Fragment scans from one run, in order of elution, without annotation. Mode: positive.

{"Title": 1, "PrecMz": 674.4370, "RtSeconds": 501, "masses": [197.986,226.949,265.963,283.077,289.138,317.174,318.171,391.240,417.226,418.233,419.250,537.386,638.939,639.435,640.445,640.948,641.449,641.951,642.443,671.447,671.503,672.507], "heights": [34,70,81,36,41,48,34,49,85,55,43,55,37,40,1000,666,266,163,50,107,281,201]}

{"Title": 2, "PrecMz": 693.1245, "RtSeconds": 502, "masses": [54.010,159.112,283.140,294.212,455.310,456.910,628.912,629.474,640.438,654.178,662.466,667.449,675.453,675.924,677.709,689.500,689.962,690.457,690.985,691.480,691.528,693.124], "heights": [202,174,205,174,193,174,174,217,232,190,183,171,171,281,177,220,608,801,205,562,737,1000]}

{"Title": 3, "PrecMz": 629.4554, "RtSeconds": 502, "masses": [173.154,183.098,214.152,226.952,231.197,345.202,361.200,372.248,412.366,429.275,469.369,488.319,490.811,601.415,609.397,609.597,617.666,625.924,626.426,626.468,627.473,627.549], "heights": [727,270,323,248,270,486,285,229,213,320,329,332,213,232,279,229,223,213,546,426,1000,213]}

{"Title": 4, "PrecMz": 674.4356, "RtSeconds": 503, "masses": [129.984,265.960,317.189,337.103,347.222,361.236,391.250,411.360,417.222,417.266,537.386,607.480,639.427,639.932,640.442,640.946,641.446,641.943,671.445,671.501,672.445,672.504], "heights": [56,53,52,52,45,51,50,68,100,51,59,44,67,56,1000,640,369,173,164,332,66,167]}

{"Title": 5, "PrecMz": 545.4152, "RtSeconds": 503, "masses": [93.069,119.088,132.156,206.009,223.134,235.125,239.132,251.052,261.146,262.153,274.194,275.160,287.159,289.144,289.215,290.180,291.149,455.346,475.387,543.382,543.419,545.409], "heights": [261,117,117,117,129,129,284,152,1000,232,129,120,117,117,123,117,117,135,144,358,147,733]}

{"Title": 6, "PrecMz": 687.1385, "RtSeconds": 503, "masses": [200.952,265.962,278.183,302.164,317.192,329.803,347.232,429.255,485.341,532.333,583.383,617.426,640.951,667.458,683.483,683.641,683.974,684.464,684.505,685.498,685.568,687.138], "heights": [132,179,152,135,168,132,150,260,144,137,146,132,141,132,195,173,137,282,269,796,224,1000]}

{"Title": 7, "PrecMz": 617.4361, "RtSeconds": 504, "masses": [138.108,170.919,211.057,236.083,246.105,266.102,307.210,315.194,331.153,333.167,335.186,363.210,443.300,467.292,532.457,546.884,577.375,591.204,614.500,615.077,615.423,617.437], "heights": [31,33,31,38,34,31,38,39,34,106,54,46,38,32,33,34,40,36,34,34,126,1000]}

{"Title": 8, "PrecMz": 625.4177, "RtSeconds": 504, "masses": [173.123,173.151,185.128,231.190,241.099,243.178,273.033,289.247,292.175,345.164,351.983,373.242,429.280,444.355,486.351,572.864,606.391,612.654,622.453,623.459,623.660,625.420], "heights": [89,142,99,224,106,91,88,99,96,86,91,84,101,111,99,83,96,108,223,339,103,1000]}

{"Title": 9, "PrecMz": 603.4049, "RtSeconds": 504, "masses": [98.967,129.990,145.104,158.964,175.107,179.105,225.961,265.958,295.150,303.236,317.170,319.186,321.162,345.203,395.361,433.325,535.379,566.414,584.142,587.441,600.452,601.439], "heights": [109,181,101,173,105,141,101,303,118,101,173,238,192,120,112,152,198,118,126,122,204,1000]}

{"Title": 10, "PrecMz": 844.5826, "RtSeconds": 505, "masses": [119.093,284.031,345.190,379.198,401.961,694.671,745.202,768.755,772.829,779.627,809.044,809.519,817.550,840.570,840.653,840.849,841.577,842.409,842.564,842.644,842.776,844.581], "heights": [62,68,103,61,61,62,62,65,63,70,93,73,65,82,78,63,239,68,143,232,63,1000]}

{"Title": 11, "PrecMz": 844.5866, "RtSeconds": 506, "masses": [51.964,226.949,265.961,295.247,333.142,369.202,401.941,585.324,715.430,776.507,799.539,807.560,839.072,840.652,840.868,841.579,841.684,841.876,842.283,842.596,842.901,844.583], "heights": [64,102,66,53,52,53,62,89,59,49,58,49,54,55,54,146,106,87,51,108,49,1000]}

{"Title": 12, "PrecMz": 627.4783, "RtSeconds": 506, "masses": [142.940,153.090,209.075,261.221,306.919,342.318,345.203,346.225,369.255,371.246,373.209,376.220,427.296,503.357,529.412,545.849,602.428,624.465,625.428,625.490,625.925,627.481], "heights": [74,76,74,75,79,76,109,82,101,118,93,75,82,94,75,81,135,112,296,313,171,1000]}

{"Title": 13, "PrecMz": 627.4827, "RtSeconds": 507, "masses": [165.098,203.067,249.163,284.995,313.199,323.186,343.192,345.204,347.181,371.242,385.858,459.772,467.776,540.451,541.408,602.927,604.788,624.430,625.420,625.471,625.911,627.481], "heights": [60,63,63,60,54,53,53,201,76,80,57,54,54,60,55,61,63,57,346,224,153,1000]}

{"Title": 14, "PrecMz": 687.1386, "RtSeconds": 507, "masses": [401.227,417.220,506.814,603.962,617.937,620.535,628.988,650.768,652.438,662.447,663.451,663.786,664.100,664.445,667.524,683.471,683.512,684.489,684.921,685.011,685.484,687.136], "heights": [151,105,101,104,87,110,93,88,88,99,88,198,99,165,123,125,181,157,142,87,403,1000]}

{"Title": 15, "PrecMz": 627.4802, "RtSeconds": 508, "masses": [107.086,126.069,149.016,167.107,186.144,227.961,289.152,292.197,313.205,345.201,345.231,354.185,360.241,371.240,373.198,524.838,606.707,623.946,624.486,625.448,625.906,627.480], "heights": [64,76,63,58,59,62,71,85,63,119,85,57,59,121,70,59,70,74,93,294,62,1000]}

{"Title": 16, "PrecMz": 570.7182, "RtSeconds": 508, "masses": [135.013,147.175,197.981,226.950,260.967,265.956,289.177,315.153,316.164,317.167,417.333,455.361,472.212,500.054,505.371,539.873,557.381,560.601,567.383,567.457,568.473,570.716], "heights": [111,103,105,175,111,162,269,310,168,175,105,107,107,131,142,124,111,118,138,295,360,1000]}

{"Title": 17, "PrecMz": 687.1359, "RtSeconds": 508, "masses": [209.127,265.964,357.298,359.218,361.282,401.222,431.274,432.274,646.423,656.167,664.096,669.436,672.083,675.947,683.477,683.515,683.646,684.503,685.437,685.488,685.546,687.136], "heights": [80,88,78,73,77,108,96,79,78,74,115,74,73,73,118,139,96,177,205,242,117,1000]}

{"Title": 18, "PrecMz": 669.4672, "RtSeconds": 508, "masses": [226.955,315.161,317.177,361.242,401.206,401.935,415.315,417.225,496.774,631.894,647.445,649.088,654.415,666.112,666.460,666.803,667.105,667.455,667.615,667.790,667.957,669.464], "heights": [167,77,70,71,72,68,85,123,60,61,103,86,63,79,106,98,141,157,65,106,77,1000]}

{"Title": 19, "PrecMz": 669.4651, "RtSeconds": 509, "masses": [129.989,158.963,197.980,226.950,283.270,311.287,415.212,417.220,473.375,649.107,653.440,654.164,656.416,666.492,666.762,667.079,667.123,667.455,667.495,667.783,667.948,669.467], "heights": [58,64,46,58,51,60,63,173,48,52,50,71,48,48,91,58,50,206,93,57,63,1000]}

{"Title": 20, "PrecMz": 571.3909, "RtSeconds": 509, "masses": [129.984,197.973,226.945,235.083,236.994,260.961,261.141,289.176,315.158,316.159,317.170,318.175,319.180,329.248,417.328,443.901,502.414,505.378,568.464,569.384,569.435,569.465], "heights": [139,163,232,137,150,166,261,190,1000,334,737,174,197,171,345,147,145,219,211,213,226,305]}

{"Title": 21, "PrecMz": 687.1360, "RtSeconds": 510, "masses": [226.950,282.987,304.985,306.216,367.188,401.230,435.250,581.439,608.408,642.682,666.764,667.940,670.914,683.218,683.498,683.786,684.486,684.614,685.012,685.152,685.483,687.136], "heights": [58,51,51,56,66,64,51,53,54,53,54,53,57,54,102,62,104,58,78,53,209,1000]}

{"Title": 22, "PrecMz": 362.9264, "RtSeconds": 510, "masses": [90.973,104.857,105.044,119.087,158.924,158.969,166.078,170.159,195.132,205.078,224.971,226.953,227.961,239.097,243.102,248.075,251.167,254.117,265.283,317.202,359.199,361.188], "heights": [402,518,321,348,384,946,357,393,429,402,304,1000,375,304,313,366,313,366,313,366,321,446]}

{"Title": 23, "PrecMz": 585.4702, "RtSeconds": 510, "masses": [105.073,156.045,158.967,180.113,213.115,255.156,274.110,299.182,301.140,301.193,313.200,317.173,347.236,357.117,367.012,397.338,442.327,561.496,582.392,583.460,583.871,585.468], "heights": [135,122,157,154,144,133,125,125,442,125,146,390,135,133,184,122,130,141,152,379,149,1000]}

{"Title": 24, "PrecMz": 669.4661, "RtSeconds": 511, "masses": [107.088,158.963,226.953,265.964,311.305,325.268,389.220,415.208,415.317,417.228,430.909,648.765,649.085,653.427,653.532,665.474,666.476,667.090,667.473,667.549,667.951,669.468], "heights": [18,17,25,14,20,18,17,24,28,24,15,28,24,18,15,15,20,18,56,26,25,1000]}

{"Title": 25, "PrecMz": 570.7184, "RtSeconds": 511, "masses": [111.086,184.898,189.165,226.950,289.177,291.178,315.158,317.175,318.178,321.237,379.316,395.375,413.379,431.354,518.203,551.490,566.043,567.399,567.894,568.385,568.585,570.717], "heights": [63,65,58,104,63,66,317,94,68,94,57,90,91,60,60,58,64,104,58,84,65,1000]}

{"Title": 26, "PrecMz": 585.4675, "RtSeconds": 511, "masses": [53.056,213.062,229.082,235.101,249.795,282.987,301.140,303.153,317.172,319.174,329.209,411.362,412.362,540.367,547.454,550.398,559.382,581.890,582.394,582.441,583.450,585.465], "heights": [147,115,113,115,111,117,263,156,165,167,543,455,126,113,117,117,135,197,175,207,367,1000]}

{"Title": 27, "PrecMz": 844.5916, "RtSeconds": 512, "masses": [158.966,226.952,227.952,233.170,265.961,267.160,268.963,401.945,588.362,665.441,727.809,782.522,819.526,820.532,823.531,826.873,830.032,833.532,841.595,841.898,842.599,844.589], "heights": [36,52,40,40,53,39,48,65,38,38,43,37,57,38,48,38,40,40,120,70,143,1000]}

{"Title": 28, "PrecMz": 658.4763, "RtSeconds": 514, "masses": [115.110,173.153,317.177,371.252,399.213,401.231,402.232,403.248,486.348,525.315,551.324,589.456,591.438,595.475,607.399,619.452,642.395,642.662,654.944,655.465,656.475,658.474], "heights": [185,227,227,205,161,1000,388,171,149,171,177,130,193,141,149,167,128,217,398,526,309,488]}

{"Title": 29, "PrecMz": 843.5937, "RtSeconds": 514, "masses": [158.962,293.173,365.133,430.929,534.366,549.331,561.412,575.457,686.447,800.046,814.567,814.936,822.227,828.296,829.831,832.560,836.564,840.556,841.113,841.580,841.871,843.593], "heights": [34,30,46,32,30,38,40,29,31,33,34,31,33,33,32,37,29,30,30,65,73,1000]}

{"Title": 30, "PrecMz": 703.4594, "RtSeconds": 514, "masses": [158.964,226.954,261.149,361.230,362.929,365.139,417.222,447.281,551.334,663.452,669.467,669.969,670.470,670.967,684.441,689.444,699.538,700.516,700.960,701.202,701.501,701.682], "heights": [73,224,40,43,101,66,49,45,46,131,1000,618,311,114,59,43,58,77,50,72,200,56]}

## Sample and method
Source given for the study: Homo sapiens
Mass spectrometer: maXis
Study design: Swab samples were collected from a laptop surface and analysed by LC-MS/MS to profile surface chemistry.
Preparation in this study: Swabs of laptop surface extracted and analysed by LC-MS/MS on a Bruker maXis instrument.
Setting: laptop surface
Material: laptop surface swab
Project: laptop v3
